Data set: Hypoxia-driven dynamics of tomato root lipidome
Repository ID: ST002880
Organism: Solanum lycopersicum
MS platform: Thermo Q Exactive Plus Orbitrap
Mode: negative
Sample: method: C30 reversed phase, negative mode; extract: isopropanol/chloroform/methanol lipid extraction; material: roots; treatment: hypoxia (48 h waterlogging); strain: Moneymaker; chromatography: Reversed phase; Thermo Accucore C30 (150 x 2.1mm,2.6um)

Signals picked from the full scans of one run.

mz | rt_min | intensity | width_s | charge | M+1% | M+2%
152.886 | 0.09 | 5.7e4 | 14 | - | - | -
242.906 | 0.11 | 6.3e4 | 11 | - | - | -
371.886 | 0.17 | 2.8e5 | 20 | - | - | -
144.980 | 0.17 | 9.4e4 | 13 | - | - | -
163.921 | 0.17 | 8.8e4 | 22 | - | - | -
116.969 | 0.17 | 6.9e4 | 14 | - | - | -
293.870 | 0.22 | 2.7e5 | 26 | - | - | -
234.819 | 0.22 | 1.5e5 | 18 | - | - | -
259.901 | 0.31 | 2.5e5 | 43 | 1 | 8 | -
144.917 | 0.31 | 1.0e5 | 40 | - | - | -
130.928 | 0.36 | 2.6e5 | 27 | - | - | -
335.912 | 0.40 | 5.3e4 | 40 | - | - | -
114.933 | 0.44 | 4.5e5 | 15 | - | - | -
144.918 | 0.49 | 8.4e4 | 24 | - | - | -
116.923 | 0.49 | 7.3e4 | 16 | - | - | -
145.049 | 0.51 | 3.3e5 | 27 | - | - | -
160.934 | 0.51 | 1.9e5 | 45 | - | - | -
144.928 | 0.56 | 7.6e4 | 20 | - | - | -
100.925 | 0.57 | 3.9e5 | 20 | - | - | -
115.916 | 0.57 | 9.4e4 | 16 | - | - | -
112.980 | 0.59 | 4.9e4 | 26 | - | - | -
116.924 | 0.60 | 7.9e4 | 11 | - | - | -
115.878 | 0.65 | 8.7e4 | 11 | - | - | -
144.980 | 0.74 | 6.9e4 | 23 | - | - | -
159.938 | 0.74 | 5.6e4 | 43 | - | - | -
117.018 | 0.75 | 4.4e5 | 5 | - | - | -
201.113 | 0.75 | 3.7e5 | 5 | - | - | -
197.807 | 0.75 | 1.4e5 | 7 | - | - | -
342.855 | 0.75 | 1.3e5 | 30 | - | - | -
195.810 | 0.75 | 1.1e5 | 8 | - | - | -
112.998 | 0.75 | 8.8e4 | 13 | - | - | -
343.853 | 0.75 | 5.3e4 | 17 | - | - | -
340.860 | 0.78 | 6.4e4 | 22 | - | - | -
116.924 | 0.78 | 6.4e4 | 8 | - | - | -
118.925 | 0.81 | 2.4e5 | 16 | - | - | -
130.928 | 0.83 | 4.2e5 | 14 | - | - | -
137.891 | 0.83 | 3.6e5 | 6 | - | - | -
261.914 | 0.83 | 3.0e5 | 17 | - | - | -
163.839 | 0.83 | 2.6e5 | 12 | - | - | -
165.893 | 0.83 | 2.6e5 | 5 | - | - | -
